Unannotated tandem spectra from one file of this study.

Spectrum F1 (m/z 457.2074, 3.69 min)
55.0177 [16], 57.0333 [9], 59.0125 [100], 71.0125 [58], 73.0282 [14], 83.0125 [13], 85.0281 [35], 87.0073 [4], 89.0230 [3], 95.0123 [7], 101.0231 [16], 113.0230 [6], 216.0935 [10], 249.1495 [7]

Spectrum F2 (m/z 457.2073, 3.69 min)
59.0125 [17], 71.0125 [21], 73.0282 [10], 83.0125 [3], 85.0281 [11], 89.0231 [5], 99.0072 [3], 101.0231 [23], 113.0231 [13], 231.1390 [6], 249.1490 [100], 411.2018 [37]

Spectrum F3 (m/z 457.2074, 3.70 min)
55.0177 [6], 57.0333 [4], 59.0126 [50], 71.0125 [49], 73.0282 [17], 83.0124 [11], 85.0281 [28], 89.0230 [10], 95.0124 [5], 99.0073 [6], 101.0230 [35], 113.0231 [21], 216.1048 [7], 231.1387 [5], 249.1490 [100], 411.2016 [4]

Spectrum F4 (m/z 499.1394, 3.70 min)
93.0329 [38], 108.9615 [8], 129.9950 [9], 177.7933 [11], 215.7564 [71], 246.2745 [8], 289.0867 [100], 304.2856 [11], 359.0926 [40]

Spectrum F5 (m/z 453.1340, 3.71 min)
93.0330 [12], 265.0495 [4], 289.0865 [100], 291.1009 [5], 359.0915 [60]

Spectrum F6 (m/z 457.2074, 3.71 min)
55.0176 [14], 57.0332 [9], 59.0125 [100], 71.0125 [72], 73.0280 [15], 83.0124 [16], 85.0282 [37], 87.0075 [4], 89.0226 [3], 95.0126 [4], 101.0227 [16], 113.0230 [4], 216.0982 [17], 249.1481 [10]

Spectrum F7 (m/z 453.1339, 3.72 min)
93.0332 [100], 93.9144 [8], 205.0648 [79], 221.0972 [9], 231.9737 [8], 249.0882 [9], 288.0775 [15]

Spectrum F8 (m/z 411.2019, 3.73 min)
55.0175 [8], 57.0333 [6], 59.0125 [100], 71.0125 [72], 73.0281 [21], 83.0125 [18], 85.0281 [42], 87.0074 [6], 89.0230 [22], 95.0124 [8], 99.0072 [6], 101.0230 [41], 113.0232 [25], 119.0336 [6], 231.1383 [19], 249.1490 [71]

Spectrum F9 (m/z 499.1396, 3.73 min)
93.0331 [24], 215.7489 [38], 215.7738 [14], 289.0869 [100], 317.0807 [8], 359.0922 [34], 452.4351 [8]

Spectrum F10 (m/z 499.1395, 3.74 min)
76.0940 [6], 115.9970 [6], 146.9853 [7], 215.7580 [49], 289.0860 [100], 304.2769 [6], 359.0917 [88], 421.8521 [8]

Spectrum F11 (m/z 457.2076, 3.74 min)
55.0175 [11], 55.9001 [8], 57.0333 [9], 59.0125 [100], 63.9315 [7], 63.9535 [7], 71.0126 [80], 73.0280 [9], 85.0279 [41], 146.9591 [10], 216.1039 [53], 304.2890 [11], 403.6508 [9]

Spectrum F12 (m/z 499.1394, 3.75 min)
93.0329 [72], 107.9703 [19], 205.0646 [100], 215.1399 [19], 247.0765 [22], 289.0851 [30], 318.7948 [19]

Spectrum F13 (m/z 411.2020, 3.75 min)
59.0125 [58], 71.0125 [54], 73.0282 [11], 83.0125 [7], 85.0281 [24], 89.0232 [31], 99.0073 [6], 101.0230 [51], 113.0230 [29], 119.0335 [9], 231.1385 [55], 249.1489 [100], 411.2009 [23]

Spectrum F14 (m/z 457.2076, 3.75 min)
55.0175 [5], 59.0126 [45], 63.0439 [4], 71.0126 [46], 73.0281 [6], 83.0124 [9], 85.0281 [26], 89.0229 [6], 99.0073 [6], 101.0229 [36], 113.0230 [17], 115.1013 [5], 134.0265 [4], 146.9599 [6], 174.9536 [7], 216.0971 [30], 249.1493 [100], 304.2844 [8]

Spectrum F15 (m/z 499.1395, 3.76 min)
69.0969 [7], 93.0330 [15], 101.9268 [8], 141.0412 [7], 289.0863 [100], 304.2836 [16], 329.2236 [8], 359.0914 [35], 460.7563 [9]

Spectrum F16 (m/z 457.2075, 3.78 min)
59.0126 [11], 71.0124 [11], 101.0225 [5], 113.0230 [12], 174.9544 [23], 216.0993 [39], 249.1485 [100], 411.2013 [46], 425.0991 [5]

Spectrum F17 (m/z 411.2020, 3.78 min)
59.0125 [59], 71.0124 [45], 73.0281 [8], 83.0122 [8], 85.0281 [19], 89.0228 [25], 95.0124 [5], 101.0229 [47], 113.0228 [22], 119.0335 [6], 161.0443 [3], 231.1381 [40], 249.1491 [100], 304.2807 [7], 407.1538 [4], 411.2017 [17]

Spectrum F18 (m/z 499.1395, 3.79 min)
289.0862 [100], 304.2743 [16], 314.7840 [9], 329.1008 [8], 359.0939 [20], 459.1556 [10]

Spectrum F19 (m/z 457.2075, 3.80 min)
59.0124 [7], 71.0125 [10], 82.8996 [7], 101.0230 [14], 104.0249 [6], 113.0235 [6], 152.0916 [7], 174.9553 [12], 231.1398 [7], 249.1492 [100], 304.2812 [10], 371.0758 [7], 376.4608 [6], 411.2016 [39]

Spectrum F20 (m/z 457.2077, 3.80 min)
59.0126 [78], 83.9553 [78], 85.0279 [84], 146.9602 [100], 343.2469 [86]

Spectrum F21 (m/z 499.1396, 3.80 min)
93.0330 [21], 158.0122 [15], 170.8972 [14], 177.8701 [15], 205.0638 [27], 216.0992 [100], 447.8711 [14]

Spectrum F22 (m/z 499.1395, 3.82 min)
71.9518 [21], 93.0329 [22], 191.7904 [23], 216.0860 [41], 216.1106 [64], 289.0863 [100], 304.2813 [30], 383.4255 [20], 391.3616 [18], 468.3281 [27]

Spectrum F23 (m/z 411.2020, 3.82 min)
59.0125 [86], 71.0124 [77], 73.0281 [16], 83.0124 [13], 85.0281 [19], 89.0230 [16], 99.0071 [9], 101.0230 [60], 113.0226 [48], 231.1383 [42], 249.1491 [100]

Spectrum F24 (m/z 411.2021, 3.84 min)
59.0095 [8], 59.0125 [48], 71.0126 [55], 73.0281 [9], 85.0281 [13], 89.0232 [9], 99.0070 [7], 101.0227 [33], 216.0818 [60], 231.1372 [30], 249.1497 [100], 304.2892 [8], 411.2014 [36]

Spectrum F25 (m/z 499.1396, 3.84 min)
65.9639 [17], 92.9480 [17], 112.9706 [16], 289.0860 [100], 304.2771 [23], 359.0926 [40], 447.0886 [19]

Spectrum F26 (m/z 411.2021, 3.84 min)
59.0125 [69], 71.0122 [54], 73.0284 [13], 83.0123 [10], 85.0282 [22], 89.0228 [12], 101.0225 [43], 113.0229 [15], 231.1376 [46], 239.1153 [12], 249.1483 [100], 305.1974 [13]

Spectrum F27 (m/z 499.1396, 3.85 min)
125.9618 [48], 205.0654 [100], 289.0861 [60], 304.2981 [65], 416.1978 [48]

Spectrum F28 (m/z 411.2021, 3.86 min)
59.0127 [100], 71.0127 [35], 85.0282 [44], 123.7049 [23], 135.2118 [25], 181.3177 [25], 221.3154 [34]

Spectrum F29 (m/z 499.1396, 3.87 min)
168.0615 [13], 181.9329 [14], 289.0867 [100], 355.9730 [12], 359.0905 [82], 394.8896 [13]

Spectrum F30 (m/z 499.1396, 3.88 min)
73.1052 [21], 93.0332 [23], 202.7699 [23], 289.0854 [100], 374.8550 [24]

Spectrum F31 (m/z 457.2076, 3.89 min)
122.8347 [21], 174.9550 [74], 218.2556 [19], 249.1505 [44], 411.2035 [100]

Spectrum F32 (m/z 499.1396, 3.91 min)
98.8597 [13], 184.9893 [14], 289.0861 [100], 359.0910 [81]

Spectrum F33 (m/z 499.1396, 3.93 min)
93.0334 [22], 289.0866 [100], 322.7743 [16], 359.0938 [20]

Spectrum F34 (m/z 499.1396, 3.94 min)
289.0873 [100], 304.2850 [25], 359.0932 [89], 395.7853 [23], 397.7352 [25], 449.5173 [25], 460.2299 [27]

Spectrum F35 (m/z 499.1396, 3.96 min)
59.0304 [18], 69.9550 [21], 145.1502 [20], 235.9086 [22], 247.8582 [19], 248.7455 [21], 289.0870 [100], 304.2789 [27], 359.0921 [75]

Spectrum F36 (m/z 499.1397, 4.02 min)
85.9986 [21], 115.0382 [21], 289.0853 [100], 304.2854 [27]

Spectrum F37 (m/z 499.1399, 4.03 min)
56.9476 [89], 93.0327 [100], 369.9807 [98], 380.8208 [94]

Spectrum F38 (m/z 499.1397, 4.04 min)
64.9224 [21], 105.9349 [23], 122.8815 [23], 165.0038 [26], 251.1473 [23], 289.0862 [100], 317.0835 [28], 359.0931 [55]

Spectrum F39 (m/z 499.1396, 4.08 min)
89.9289 [21], 113.9675 [22], 255.2252 [23], 289.0874 [100], 304.2786 [32], 359.0946 [83], 374.2145 [25]

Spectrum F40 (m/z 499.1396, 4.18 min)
109.1359 [47], 158.9781 [62], 175.9964 [59], 289.0871 [76], 304.2796 [72], 359.0930 [100], 493.5633 [56]

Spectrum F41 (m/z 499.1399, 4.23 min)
64.0385 [40], 66.0922 [50], 174.9543 [43], 212.9897 [40], 286.0891 [46], 289.0873 [100], 359.0914 [96]

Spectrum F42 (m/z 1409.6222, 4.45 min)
97.0279 [8], 99.0075 [11], 101.0230 [53], 113.0230 [56], 115.0388 [7], 119.0334 [4], 125.0229 [20], 127.0383 [4], 131.0340 [14], 143.0336 [20], 159.0290 [3], 161.0444 [17], 205.0710 [4], 221.0657 [10], 391.3005 [7], 393.3167 [12], 409.3126 [25], 421.3096 [19], 441.3376 [49], 455.3177 [13], 485.3265 [21], 503.3375 [100], 603.3824 [3], 647.3805 [19], 665.3898 [29], 809.4371 [17], 827.4460 [24], 869.4505 [11]

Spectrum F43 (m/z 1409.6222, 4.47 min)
97.0281 [6], 99.0073 [8], 101.0230 [47], 113.0230 [52], 115.0385 [6], 119.0335 [5], 125.0231 [18], 127.0383 [5], 131.0338 [17], 143.0336 [18], 161.0444 [16], 205.0703 [7], 221.0654 [6], 391.2986 [9], 393.3174 [11], 409.3116 [25], 421.3122 [19], 441.3369 [51], 455.3146 [12], 457.3308 [6], 485.3264 [22], 503.3375 [100], 603.3854 [4], 647.3784 [21], 665.3898 [28], 809.4324 [16], 827.4434 [21], 869.4587 [11]

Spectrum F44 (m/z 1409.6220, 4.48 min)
97.0278 [8], 101.0230 [43], 111.0073 [8], 113.0233 [46], 123.0468 [7], 125.0232 [34], 245.1550 [8], 363.2689 [16], 375.2695 [16], 377.2873 [10], 379.2996 [42], 391.2498 [11], 391.3006 [100], 393.3203 [61], 409.3130 [68], 421.3112 [45], 617.4180 [8], 778.3076 [8]

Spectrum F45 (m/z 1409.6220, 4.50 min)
97.0281 [5], 99.0073 [7], 101.0229 [50], 113.0230 [49], 115.0386 [9], 119.0336 [5], 125.0230 [21], 127.0389 [6], 131.0337 [15], 143.0335 [19], 159.0291 [5], 161.0446 [14], 205.0713 [8], 221.0664 [10], 391.2999 [11], 393.3160 [10], 409.3113 [19], 421.3113 [18], 441.3368 [50], 455.3169 [12], 457.3324 [6], 485.3273 [19], 503.3374 [100], 647.3796 [21], 665.3889 [30], 809.4334 [15], 827.4428 [21], 869.4639 [9]

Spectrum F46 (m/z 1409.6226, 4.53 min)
377.9556 [57], 391.3000 [100], 421.3118 [65], 590.2834 [53], 596.4144 [55], 758.9724 [56], 772.5967 [58], 907.1688 [62], 1376.4896 [74]

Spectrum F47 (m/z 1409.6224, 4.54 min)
101.0228 [14], 113.0229 [20], 125.0228 [13], 131.0339 [3], 143.0337 [11], 161.0446 [6], 205.0705 [6], 221.0674 [4], 304.2882 [12], 441.3347 [14], 455.3216 [3], 485.3238 [5], 503.3372 [56], 603.3911 [10], 647.3798 [32], 665.3878 [56], 765.4362 [11], 809.4321 [64], 827.4413 [100], 869.4518 [41], 1237.5610 [3]

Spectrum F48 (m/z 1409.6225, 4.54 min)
101.0229 [58], 113.0229 [49], 125.0226 [13], 131.0337 [9], 143.0332 [10], 147.0514 [9], 161.0433 [13], 229.9939 [8], 259.8480 [9], 409.3127 [14], 421.3059 [14], 441.3339 [44], 485.3254 [12], 503.3379 [100], 647.3767 [17], 665.3863 [16], 809.4255 [9], 827.4367 [13]

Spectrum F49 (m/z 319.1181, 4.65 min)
151.0388 [15], 243.0658 [20], 258.0893 [100], 273.1128 [44]

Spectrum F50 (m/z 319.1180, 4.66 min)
121.0279 [10], 137.0230 [9], 151.0388 [67], 217.8801 [8], 225.0550 [26], 243.0659 [100], 258.0894 [80], 273.1131 [12]

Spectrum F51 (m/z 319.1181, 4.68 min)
151.0389 [16], 243.0655 [25], 258.0892 [100], 273.1129 [54]
